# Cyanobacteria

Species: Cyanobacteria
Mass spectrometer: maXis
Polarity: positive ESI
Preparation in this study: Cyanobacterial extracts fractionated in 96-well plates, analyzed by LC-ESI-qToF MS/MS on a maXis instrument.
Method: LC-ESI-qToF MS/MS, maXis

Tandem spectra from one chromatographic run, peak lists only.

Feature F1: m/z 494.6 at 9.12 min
494.7; 5 | 494.6; 100 | 494.5; 7 | 492.5; 4 | 457.3; 5 | 428.9; 5 | 383.2; 5 | 381.3; 9 | 362.9; 4 | 360.9; 7 | 325.1; 6 | 294.9; 5 | 289.9; 6 | 288.9; 4 | 242.3; 7 | 227.0; 4 | 159.0; 5

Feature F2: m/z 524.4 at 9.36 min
524.6; 9 | 524.4; 73 | 524.3; 5 | 522.6; 100 | 484.2; 5 | 481.9; 5 | 463.3; 5 | 458.9; 5 | 433.8; 4 | 420.3; 5 | 388.9; 5 | 359.1; 5 | 321.2; 5 | 320.9; 6 | 288.9; 4 | 272.7; 5 | 272.2; 5 | 271.3; 4 | 270.3; 6 | 250.9; 4 | 239.3; 4 | 227.2; 5 | 197.1; 4 | 193.1; 5 | 182.1; 4 | 159.0; 5 | 151.1; 6 | 145.0; 7

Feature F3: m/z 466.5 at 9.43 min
466.8; 8 | 466.6; 7 | 466.5; 100 | 466.3; 16 | 466.3; 10 | 460.8; 8 | 452.6; 7 | 450.8; 6 | 430.7; 10 | 418.2; 7 | 400.2; 6 | 390.3; 8 | 385.2; 7 | 385.2; 6 | 333.2; 8 | 310.3; 8 | 279.2; 7 | 255.1; 10 | 242.3; 8 | 170.1; 8 | 77.6; 7

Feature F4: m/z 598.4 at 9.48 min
598.4; 100 | 598.3; 8 | 596.9; 8 | 596.6; 12 | 596.4; 13 | 595.9; 10 | 595.4; 8 | 499.4; 7 | 498.9; 9 | 488.3; 9 | 476.3; 11 | 459.0; 9 | 441.3; 8 | 433.3; 8 | 406.9; 8 | 399.3; 9 | 355.2; 8 | 309.2; 10 | 284.0; 9 | 283.1; 7 | 276.7; 8 | 272.2; 9 | 246.9; 7 | 243.9; 9 | 227.0; 9 | 226.9; 14 | 159.0; 10 | 73.7; 7

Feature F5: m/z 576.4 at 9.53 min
576.4; 100 | 574.4; 11 | 573.9; 7 | 573.4; 8 | 573.4; 17 | 567.4; 8 | 562.2; 7 | 533.1; 9 | 516.9; 9 | 494.7; 7 | 465.7; 9 | 440.8; 7 | 439.4; 7 | 396.6; 7 | 381.3; 8 | 375.2; 7 | 371.2; 7 | 333.2; 9 | 309.2; 8 | 308.9; 7 | 287.1; 7 | 277.2; 8 | 250.9; 8 | 242.9; 7 | 226.9; 12 | 221.6; 8 | 221.1; 8 | 160.0; 7

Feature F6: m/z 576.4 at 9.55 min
576.4; 100 | 574.4; 17 | 574.0; 5 | 573.9; 14 | 573.6; 4 | 573.4; 6 | 567.4; 4 | 565.9; 6 | 565.4; 4 | 546.6; 4 | 542.3; 4 | 540.3; 5 | 534.8; 6 | 507.1; 6 | 457.2; 4 | 450.3; 5 | 442.8; 5 | 392.7; 5 | 380.8; 5 | 380.3; 5 | 352.9; 4 | 337.6; 4 | 337.2; 4 | 318.2; 4 | 288.9; 4 | 249.2; 5 | 244.9; 4 | 227.0; 4

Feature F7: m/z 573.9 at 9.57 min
573.9; 100 | 571.4; 95 | 570.3; 66 | 569.3; 74 | 566.4; 83 | 565.4; 79 | 511.8; 62 | 510.8; 78 | 439.8; 69 | 439.3; 64 | 430.8; 62 | 380.3; 74 | 373.2; 64 | 371.1; 93 | 342.4; 62 | 226.7; 67 | 210.1; 84 | 163.5; 67 | 153.1; 66

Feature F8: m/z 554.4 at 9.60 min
554.5; 6 | 554.4; 100 | 552.4; 4 | 552.0; 5 | 551.9; 6 | 551.6; 4 | 551.3; 4 | 543.4; 4 | 543.0; 4 | 532.4; 4 | 523.3; 4 | 521.6; 5 | 511.0; 5 | 502.8; 5 | 464.1; 5 | 420.9; 4 | 417.7; 4 | 417.2; 6 | 395.2; 4 | 380.3; 5 | 372.9; 4 | 303.1; 4 | 227.1; 6 | 227.0; 7 | 212.1; 4 | 177.1; 4 | 166.1; 5 | 135.1; 4

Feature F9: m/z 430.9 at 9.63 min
431.3; 10 | 431.2; 9 | 430.8; 9 | 429.3; 9 | 429.3; 7 | 429.2; 10 | 428.4; 6 | 428.3; 7 | 427.3; 8 | 387.0; 10 | 363.8; 8 | 362.9; 10 | 320.9; 7 | 312.3; 7 | 303.2; 10 | 294.9; 11 | 252.9; 9 | 227.0; 100 | 226.8; 11 | 216.9; 8 | 164.3; 8 | 161.4; 7 | 159.0; 27 | 135.1; 10 | 84.3; 10

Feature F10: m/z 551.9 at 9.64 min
551.9; 72 | 551.6; 58 | 551.6; 66 | 548.8; 73 | 543.4; 58 | 542.9; 58 | 537.3; 61 | 518.8; 69 | 514.4; 81 | 489.0; 59 | 484.3; 56 | 456.0; 55 | 413.3; 61 | 305.2; 59 | 289.7; 95 | 288.9; 73 | 255.2; 100 | 250.2; 67 | 233.9; 81 | 226.9; 97 | 221.1; 70 | 220.9; 56 | 174.2; 55 | 158.9; 86

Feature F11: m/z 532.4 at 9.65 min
532.4; 100 | 530.4; 5 | 530.4; 7 | 529.9; 10 | 529.4; 5 | 528.6; 5 | 522.9; 5 | 522.4; 5 | 521.9; 5 | 497.8; 5 | 496.4; 5 | 490.3; 6 | 471.8; 7 | 469.1; 5 | 465.2; 7 | 462.7; 5 | 451.2; 6 | 389.9; 5 | 362.9; 8 | 255.1; 6 | 239.0; 6 | 228.0; 6 | 227.0; 14 | 210.1; 7 | 173.2; 5 | 151.1; 5 | 144.1; 6 | 65.2; 5

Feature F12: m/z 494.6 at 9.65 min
494.7; 5 | 494.6; 100 | 494.5; 5 | 490.4; 6 | 481.1; 6 | 471.8; 9 | 471.1; 5 | 429.1; 5 | 371.8; 5 | 362.9; 6 | 360.2; 5 | 352.6; 5 | 351.1; 6 | 332.3; 6 | 312.8; 9 | 288.9; 6 | 280.2; 6 | 278.2; 6 | 277.2; 7 | 276.2; 11 | 271.3; 5 | 270.3; 5 | 268.3; 6 | 267.2; 5 | 263.2; 5 | 235.9; 5 | 227.0; 14 | 187.1; 6

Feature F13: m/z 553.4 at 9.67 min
553.6; 8 | 553.4; 100 | 553.3; 6 | 551.3; 5 | 550.9; 6 | 548.5; 6 | 543.9; 5 | 542.4; 7 | 527.4; 5 | 487.8; 5 | 482.8; 8 | 482.3; 8 | 371.2; 6 | 329.2; 7 | 268.3; 5 | 256.3; 6 | 243.7; 7 | 55.9; 6

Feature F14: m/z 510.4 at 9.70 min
510.3; 100 | 510.3; 4 | 508.6; 37 | 507.3; 5 | 499.4; 4 | 489.2; 3 | 447.7; 4 | 444.1; 3 | 442.9; 4 | 397.2; 4 | 373.7; 4 | 373.2; 4 | 372.2; 4 | 319.8; 3 | 313.2; 4 | 288.9; 7 | 280.2; 3 | 279.1; 3 | 271.0; 3 | 260.3; 3 | 258.3; 3 | 254.3; 3 | 253.3; 4 | 226.9; 6 | 200.1; 4 | 171.1; 4 | 166.1; 3 | 133.1; 4

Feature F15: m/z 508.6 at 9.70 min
508.7; 19 | 508.6; 100 | 508.4; 16 | 508.3; 17 | 508.3; 18 | 505.3; 20 | 495.4; 16 | 446.3; 19 | 397.2; 18 | 373.2; 23 | 347.1; 22 | 335.2; 15 | 309.2; 44 | 292.2; 25 | 284.3; 17 | 255.3; 22 | 253.3; 21 | 242.3; 18 | 240.0; 21 | 239.2; 20 | 232.6; 18 | 227.0; 30 | 219.3; 17 | 210.1; 19 | 175.0; 20 | 159.0; 18 | 151.1; 20 | 125.5; 25

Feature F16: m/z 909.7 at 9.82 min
909.6; 100 | 906.7; 10 | 891.3; 12 | 818.8; 9 | 635.9; 12 | 634.9; 9 | 634.1; 11 | 575.8; 9 | 566.9; 12 | 540.9; 9 | 522.6; 9 | 500.8; 12 | 498.9; 9 | 454.9; 9 | 430.9; 37 | 430.9; 12 | 428.9; 10 | 413.3; 10 | 362.9; 10 | 340.2; 9 | 311.3; 8 | 309.2; 9 | 294.9; 9 | 259.2; 8 | 229.5; 9 | 227.0; 25 | 182.9; 8 | 159.0; 21

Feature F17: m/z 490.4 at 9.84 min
490.4; 13 | 488.8; 23 | 488.3; 43 | 413.3; 5 | 392.3; 7 | 376.3; 6 | 375.3; 7 | 374.3; 9 | 336.2; 34 | 323.2; 7 | 322.2; 10 | 310.3; 5 | 290.2; 15 | 289.0; 5 | 288.9; 6 | 277.2; 10 | 276.2; 27 | 264.2; 5 | 263.2; 11 | 262.2; 100 | 236.2; 6 | 221.2; 12 | 220.2; 7 | 218.9; 5 | 183.8; 6 | 164.1; 5 | 163.1; 5 | 52.7; 5

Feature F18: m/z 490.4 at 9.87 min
490.4; 30 | 490.3; 7 | 488.8; 23 | 488.3; 39 | 456.2; 6 | 392.3; 6 | 376.3; 7 | 375.3; 8 | 374.3; 8 | 337.3; 8 | 336.2; 63 | 323.2; 7 | 322.2; 22 | 288.9; 12 | 277.2; 5 | 276.2; 39 | 263.2; 21 | 262.2; 100 | 248.2; 10 | 242.3; 6 | 226.9; 6 | 223.2; 5 | 221.2; 14 | 220.2; 7 | 207.2; 11 | 207.1; 5 | 176.6; 5 | 136.1; 5

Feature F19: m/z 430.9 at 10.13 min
431.3; 7 | 429.3; 11 | 429.3; 15 | 429.2; 12 | 428.7; 8 | 428.3; 9 | 428.2; 9 | 427.2; 8 | 388.9; 6 | 388.8; 7 | 387.1; 9 | 362.2; 11 | 320.9; 11 | 309.3; 7 | 295.0; 8 | 252.9; 7 | 229.0; 8 | 228.0; 6 | 227.0; 100 | 191.8; 7 | 184.9; 9 | 175.1; 6 | 165.0; 6 | 160.0; 8 | 159.0; 28 | 133.1; 8 | 125.1; 8 | 100.0; 8

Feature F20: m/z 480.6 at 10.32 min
480.6; 100 | 480.4; 7 | 478.7; 9 | 478.5; 5 | 477.3; 6 | 446.3; 10 | 439.8; 6 | 439.3; 9 | 418.6; 7 | 415.1; 9 | 414.9; 7 | 413.3; 6 | 371.2; 8 | 349.3; 8 | 343.2; 8 | 310.0; 6 | 283.2; 7 | 269.1; 6 | 254.3; 8 | 254.0; 6 | 243.9; 7 | 226.9; 8 | 196.2; 6 | 169.1; 9 | 159.0; 7

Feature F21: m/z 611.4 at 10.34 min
611.8; 3 | 611.4; 100 | 609.4; 4 | 608.9; 4 | 608.8; 6 | 598.5; 3 | 569.2; 3 | 566.9; 3 | 540.4; 3 | 529.3; 4 | 521.6; 3 | 448.4; 3 | 442.9; 3 | 430.9; 4 | 414.3; 3 | 336.9; 3 | 311.9; 3 | 310.9; 2 | 282.3; 3 | 279.1; 3 | 272.2; 3 | 270.0; 3 | 243.2; 2 | 229.0; 2 | 200.9; 3 | 185.1; 3 | 159.0; 3 | 138.1; 3

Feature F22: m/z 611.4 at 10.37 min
611.8; 3 | 611.7; 3 | 611.5; 5 | 611.4; 100 | 611.2; 4 | 609.4; 6 | 608.9; 4 | 608.7; 3 | 577.9; 3 | 577.5; 3 | 542.2; 3 | 540.3; 3 | 498.9; 3 | 498.9; 3 | 479.9; 3 | 472.9; 3 | 456.9; 4 | 406.2; 3 | 320.9; 3 | 283.3; 3 | 243.9; 3 | 243.7; 3 | 243.2; 3 | 242.9; 3 | 227.0; 4 | 214.2; 3 | 211.2; 3 | 183.1; 3

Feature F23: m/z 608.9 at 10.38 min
608.6; 86 | 607.4; 86 | 606.9; 73 | 606.4; 86 | 605.2; 75 | 601.4; 64 | 576.4; 68 | 511.4; 83 | 473.9; 85 | 430.9; 71 | 404.9; 100 | 374.3; 64 | 372.2; 68 | 362.8; 73 | 341.0; 64 | 311.3; 80 | 285.3; 78 | 282.3; 76 | 266.0; 64 | 243.9; 86 | 214.2; 97 | 200.9; 73 | 197.1; 63 | 184.9; 63 | 174.2; 66 | 159.0; 73 | 65.0; 97 | 58.1; 63

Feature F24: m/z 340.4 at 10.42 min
340.4; 100 | 340.2; 11 | 338.3; 10 | 338.1; 6 | 300.1; 5 | 297.1; 5 | 296.9; 5 | 295.9; 5 | 295.1; 5 | 275.1; 5 | 273.9; 6 | 272.8; 4 | 272.0; 6 | 268.3; 6 | 244.7; 5 | 226.2; 5 | 162.9; 5 | 153.7; 5 | 93.0; 5 | 62.6; 5

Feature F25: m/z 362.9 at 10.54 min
363.2; 12 | 363.2; 8 | 363.1; 7 | 362.7; 10 | 361.3; 5 | 361.2; 11 | 361.2; 5 | 360.3; 6 | 319.9; 6 | 295.1; 7 | 294.9; 6 | 293.2; 7 | 292.0; 7 | 284.3; 6 | 263.1; 6 | 263.1; 8 | 251.2; 7 | 236.1; 6 | 228.0; 12 | 227.0; 100 | 159.0; 6 | 159.0; 73 | 142.7; 6 | 131.8; 8 | 97.1; 6

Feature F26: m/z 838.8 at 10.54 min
838.8; 11 | 838.6; 11 | 770.8; 14 | 767.6; 10 | 767.0; 9 | 724.8; 10 | 714.8; 11 | 709.0; 11 | 702.9; 39 | 659.4; 9 | 634.9; 9 | 567.9; 17 | 566.9; 41 | 498.9; 25 | 443.8; 9 | 441.3; 9 | 430.9; 20 | 422.2; 9 | 413.3; 10 | 397.2; 11 | 362.9; 12 | 301.2; 9 | 294.9; 10 | 244.9; 10 | 242.9; 10 | 229.0; 10 | 227.0; 100 | 181.1; 11

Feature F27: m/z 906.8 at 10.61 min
906.8; 15 | 903.1; 10 | 839.8; 11 | 837.2; 10 | 776.8; 10 | 702.9; 11 | 699.4; 9 | 634.9; 23 | 630.9; 10 | 618.7; 9 | 566.9; 16 | 520.2; 10 | 498.9; 11 | 494.6; 11 | 447.9; 12 | 440.8; 10 | 430.9; 36 | 424.9; 14 | 380.9; 10 | 362.9; 55 | 359.2; 11 | 329.2; 9 | 263.1; 10 | 228.0; 9 | 226.9; 100 | 168.3; 12 | 159.0; 27 | 60.7; 10

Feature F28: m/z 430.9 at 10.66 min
428.3; 8 | 362.9; 5 | 320.9; 10 | 228.0; 13 | 227.0; 100 | 184.9; 5 | 159.0; 14

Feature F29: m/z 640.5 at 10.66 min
640.7; 5 | 640.4; 100 | 640.3; 8 | 638.7; 5 | 638.6; 5 | 638.5; 9 | 638.4; 5 | 637.5; 5 | 637.4; 5 | 611.4; 5 | 606.4; 5 | 560.7; 5 | 550.2; 5 | 521.6; 5 | 500.8; 5 | 388.8; 5 | 379.2; 6 | 372.9; 5 | 362.9; 5 | 336.9; 5 | 304.9; 5 | 279.2; 6 | 265.3; 5 | 249.2; 5 | 226.9; 12 | 208.2; 5 | 174.9; 6 | 159.0; 6

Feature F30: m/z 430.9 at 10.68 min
431.3; 4 | 429.3; 8 | 428.3; 8 | 362.9; 6 | 320.9; 4 | 320.8; 4 | 318.9; 5 | 228.0; 4 | 227.0; 100 | 159.0; 24

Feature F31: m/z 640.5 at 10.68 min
640.8; 4 | 640.6; 5 | 640.4; 100 | 638.5; 7 | 638.0; 5 | 637.4; 4 | 629.5; 8 | 595.8; 4 | 566.7; 4 | 507.1; 4 | 439.2; 5 | 437.2; 4 | 430.9; 4 | 362.9; 4 | 323.3; 4 | 301.2; 4 | 301.2; 4 | 300.9; 4 | 291.2; 4 | 283.3; 4 | 255.2; 5 | 227.0; 5 | 226.9; 7 | 201.0; 5 | 172.1; 6 | 161.0; 4 | 159.0; 4 | 131.7; 5

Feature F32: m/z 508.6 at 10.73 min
508.6; 100 | 507.1; 7 | 506.6; 5 | 505.8; 7 | 505.5; 7 | 505.5; 8 | 505.1; 8 | 487.3; 6 | 486.7; 7 | 474.8; 6 | 463.4; 6 | 439.1; 10 | 435.2; 7 | 372.2; 5 | 371.2; 6 | 362.9; 7 | 318.8; 7 | 307.9; 7 | 306.9; 11 | 294.9; 7 | 270.3; 9 | 240.1; 6 | 227.0; 9

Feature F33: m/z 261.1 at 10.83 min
261.2; 10 | 261.1; 100 | 259.3; 7 | 259.1; 9 | 259.0; 7 | 221.2; 11 | 210.1; 7 | 202.9; 8 | 200.7; 8 | 189.0; 9 | 179.0; 7 | 134.1; 7 | 104.0; 6

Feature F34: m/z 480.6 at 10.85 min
480.5; 100 | 480.4; 9 | 478.8; 9 | 478.0; 5 | 441.3; 17 | 439.2; 9 | 372.2; 7 | 364.9; 8 | 320.8; 10 | 263.7; 9 | 256.3; 17 | 254.3; 9 | 242.8; 9 | 228.1; 8 | 226.9; 8 | 215.1; 9 | 192.6; 7 | 183.1; 8 | 181.1; 7 | 127.1; 8 | 95.1; 7 | 53.0; 10

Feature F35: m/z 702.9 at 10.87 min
702.9; 8 | 702.6; 6 | 700.5; 6 | 699.5; 6 | 699.0; 7 | 669.5; 6 | 634.3; 6 | 619.4; 10 | 566.9; 29 | 565.4; 6 | 564.9; 6 | 498.9; 37 | 480.3; 6 | 430.9; 58 | 408.8; 5 | 389.3; 6 | 375.3; 6 | 364.9; 6 | 362.9; 35 | 334.2; 6 | 294.9; 9 | 227.9; 8 | 227.0; 100 | 212.1; 5 | 207.5; 6 | 190.0; 7 | 160.0; 8 | 159.0; 18

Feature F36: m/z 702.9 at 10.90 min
702.9; 11 | 699.5; 15 | 671.2; 10 | 635.9; 8 | 634.5; 8 | 573.8; 8 | 568.9; 11 | 567.9; 15 | 566.9; 18 | 499.9; 9 | 498.9; 14 | 431.9; 13 | 430.9; 65 | 371.2; 16 | 363.9; 9 | 362.9; 22 | 361.2; 9 | 347.2; 9 | 296.0; 9 | 289.1; 9 | 228.0; 13 | 227.0; 100 | 202.4; 8 | 177.1; 9 | 159.0; 43 | 151.9; 8 | 89.8; 8 | 58.6; 9

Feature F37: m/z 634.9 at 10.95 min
634.9; 7 | 634.8; 7 | 632.7; 9 | 631.4; 13 | 630.8; 7 | 599.9; 7 | 598.9; 8 | 598.4; 9 | 566.9; 8 | 498.9; 13 | 431.9; 8 | 430.9; 39 | 430.0; 9 | 397.5; 7 | 363.9; 8 | 362.9; 50 | 263.1; 8 | 254.3; 8 | 235.6; 8 | 229.0; 9 | 227.0; 100 | 185.6; 8 | 180.2; 9 | 164.1; 8 | 159.0; 8 | 159.0; 44 | 158.9; 8 | 69.9; 8

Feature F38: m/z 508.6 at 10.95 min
508.6; 100 | 506.6; 6 | 506.5; 8 | 505.3; 11 | 488.5; 8 | 475.3; 10 | 443.3; 8 | 441.2; 8 | 439.2; 5 | 435.3; 9 | 390.8; 9 | 371.2; 9 | 342.2; 9 | 335.2; 8 | 323.4; 11 | 306.9; 10 | 306.1; 8 | 297.3; 7 | 284.3; 8 | 269.1; 9 | 253.3; 8 | 252.9; 9 | 237.1; 7 | 226.9; 25 | 184.9; 15 | 165.2; 11 | 66.3; 11

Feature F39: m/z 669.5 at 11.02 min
669.5; 100 | 669.1; 4 | 659.5; 5 | 647.8; 3 | 566.9; 4 | 558.6; 3 | 558.5; 4 | 537.9; 4 | 536.9; 4 | 530.8; 4 | 527.4; 3 | 506.6; 3 | 498.9; 4 | 442.9; 3 | 430.9; 11 | 379.0; 3 | 371.1; 3 | 369.1; 4 | 362.9; 9 | 348.8; 4 | 335.2; 3 | 301.2; 3 | 286.8; 4 | 283.3; 5 | 268.1; 3 | 227.0; 24 | 192.0; 3 | 159.0; 11

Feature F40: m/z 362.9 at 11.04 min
363.3; 7 | 363.2; 11 | 363.1; 6 | 362.7; 7 | 361.2; 8 | 360.4; 6 | 360.2; 6 | 333.2; 6 | 323.0; 6 | 296.9; 7 | 295.0; 6 | 263.1; 6 | 229.0; 8 | 228.0; 11 | 227.1; 7 | 227.0; 6 | 227.0; 100 | 225.4; 7 | 160.0; 10 | 159.0; 74 | 151.1; 6 | 143.0; 6 | 117.1; 7 | 117.0; 6 | 95.1; 7 | 91.0; 7 | 89.9; 8 | 84.4; 6

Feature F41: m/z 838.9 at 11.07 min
838.8; 7 | 838.6; 6 | 837.1; 6 | 835.6; 6 | 835.5; 6 | 770.9; 8 | 702.9; 20 | 634.9; 9 | 607.3; 5 | 573.4; 6 | 566.9; 34 | 498.9; 8 | 469.9; 5 | 468.2; 7 | 430.9; 17 | 404.9; 5 | 398.9; 5 | 374.9; 5 | 362.9; 15 | 293.0; 5 | 291.2; 6 | 284.0; 5 | 271.0; 6 | 228.0; 8 | 227.0; 100 | 161.0; 6 | 159.0; 7 | 109.0; 5

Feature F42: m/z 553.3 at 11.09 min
553.6; 5 | 553.4; 11 | 551.6; 5 | 551.4; 4 | 550.7; 4 | 550.6; 6 | 515.3; 7 | 499.3; 7 | 498.3; 35 | 497.3; 100 | 227.0; 4

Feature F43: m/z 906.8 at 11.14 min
904.6; 5 | 903.6; 7 | 772.8; 7 | 770.9; 19 | 702.9; 22 | 700.0; 6 | 698.1; 6 | 645.5; 5 | 634.9; 23 | 568.9; 6 | 566.9; 22 | 498.9; 20 | 439.2; 8 | 437.2; 6 | 431.4; 5 | 430.9; 19 | 396.9; 5 | 373.1; 5 | 363.9; 7 | 362.9; 17 | 283.3; 7 | 272.1; 6 | 246.2; 5 | 227.0; 100 | 173.9; 5 | 160.0; 8 | 159.0; 13 | 49.8; 6

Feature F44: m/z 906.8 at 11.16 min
903.6; 9 | 844.1; 8 | 839.8; 9 | 838.8; 8 | 770.9; 13 | 702.9; 25 | 663.3; 8 | 640.8; 11 | 632.9; 7 | 576.3; 14 | 522.6; 14 | 498.9; 10 | 489.1; 8 | 453.7; 8 | 440.2; 8 | 434.9; 8 | 431.1; 8 | 430.9; 15 | 402.0; 9 | 364.9; 8 | 362.9; 27 | 336.1; 8 | 295.9; 8 | 265.2; 8 | 227.0; 100 | 159.0; 24 | 117.1; 8 | 106.1; 10

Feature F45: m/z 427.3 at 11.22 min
427.3; 20 | 427.2; 5 | 425.5; 9 | 425.3; 13 | 425.2; 7 | 424.5; 9 | 422.4; 9 | 387.0; 8 | 385.2; 7 | 362.9; 9 | 361.2; 9 | 359.1; 11 | 357.2; 8 | 311.3; 7 | 300.0; 8 | 227.0; 100 | 223.0; 8 | 205.3; 8 | 175.1; 9 | 174.0; 8 | 169.1; 7 | 159.0; 12 | 159.0; 8 | 151.0; 8 | 134.0; 9 | 115.0; 8 | 112.5; 8 | 99.2; 7

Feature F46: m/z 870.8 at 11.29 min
870.7; 10 | 769.6; 10 | 735.8; 9 | 702.9; 21 | 649.8; 11 | 634.9; 10 | 592.3; 8 | 567.9; 9 | 566.9; 38 | 518.4; 9 | 474.4; 9 | 430.9; 20 | 362.9; 21 | 352.9; 11 | 327.0; 8 | 309.2; 10 | 294.9; 17 | 242.9; 9 | 227.0; 100 | 226.3; 10 | 206.1; 8 | 193.0; 8 | 188.1; 9 | 177.1; 8 | 166.2; 8 | 159.0; 12 | 124.2; 9 | 91.0; 10

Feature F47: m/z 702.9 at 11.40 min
702.6; 9 | 700.7; 9 | 700.5; 26 | 700.0; 19 | 699.5; 50 | 699.4; 10 | 699.0; 49 | 698.5; 9 | 669.5; 17 | 634.0; 9 | 632.9; 8 | 566.9; 19 | 565.4; 10 | 528.4; 8 | 514.5; 9 | 498.9; 34 | 447.9; 8 | 431.9; 12 | 430.9; 100 | 364.9; 12 | 362.9; 38 | 228.2; 8 | 228.0; 10 | 227.0; 73 | 163.9; 8 | 159.0; 33 | 79.3; 9 | 58.8; 9

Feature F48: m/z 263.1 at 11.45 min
263.2; 5 | 263.1; 89 | 261.1; 100 | 261.1; 5 | 261.0; 7 | 260.7; 5 | 259.8; 6 | 242.9; 8 | 221.0; 5 | 218.8; 5 | 218.7; 5 | 191.0; 5 | 181.0; 7 | 150.0; 7 | 139.5; 6 | 135.1; 6 | 130.0; 6 | 77.0; 7

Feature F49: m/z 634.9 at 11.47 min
632.6; 5 | 631.4; 8 | 609.7; 5 | 600.9; 5 | 599.9; 6 | 599.4; 7 | 566.9; 11 | 510.5; 8 | 500.0; 5 | 498.9; 8 | 498.8; 6 | 482.5; 7 | 432.9; 6 | 431.9; 9 | 430.9; 58 | 362.9; 100 | 301.2; 5 | 294.9; 5 | 270.3; 6 | 270.0; 7 | 228.0; 5 | 226.9; 89 | 189.9; 6 | 187.0; 6 | 160.0; 6 | 159.0; 43 | 121.1; 7 | 109.0; 5

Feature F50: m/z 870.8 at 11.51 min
868.6; 7 | 867.8; 10 | 763.0; 8 | 750.5; 7 | 736.8; 7 | 736.5; 9 | 702.9; 20 | 634.9; 11 | 633.1; 7 | 599.9; 7 | 596.9; 7 | 587.6; 7 | 568.9; 7 | 566.9; 13 | 556.9; 6 | 545.4; 7 | 498.9; 22 | 489.8; 10 | 471.9; 7 | 466.1; 6 | 430.9; 17 | 362.9; 17 | 285.9; 7 | 252.9; 7 | 227.0; 100 | 216.9; 9 | 162.9; 6 | 160.0; 8

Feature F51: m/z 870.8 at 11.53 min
867.6; 11 | 770.8; 13 | 702.9; 13 | 660.0; 10 | 567.9; 13 | 566.9; 27 | 560.5; 9 | 553.4; 9 | 533.3; 9 | 498.9; 11 | 465.2; 9 | 461.8; 11 | 430.9; 10 | 427.3; 12 | 370.6; 13 | 362.9; 40 | 309.2; 12 | 266.0; 10 | 262.9; 11 | 228.0; 10 | 227.0; 100 | 216.9; 12 | 201.0; 10 | 199.0; 11 | 173.1; 11 | 160.0; 14 | 159.0; 15 | 63.7; 9
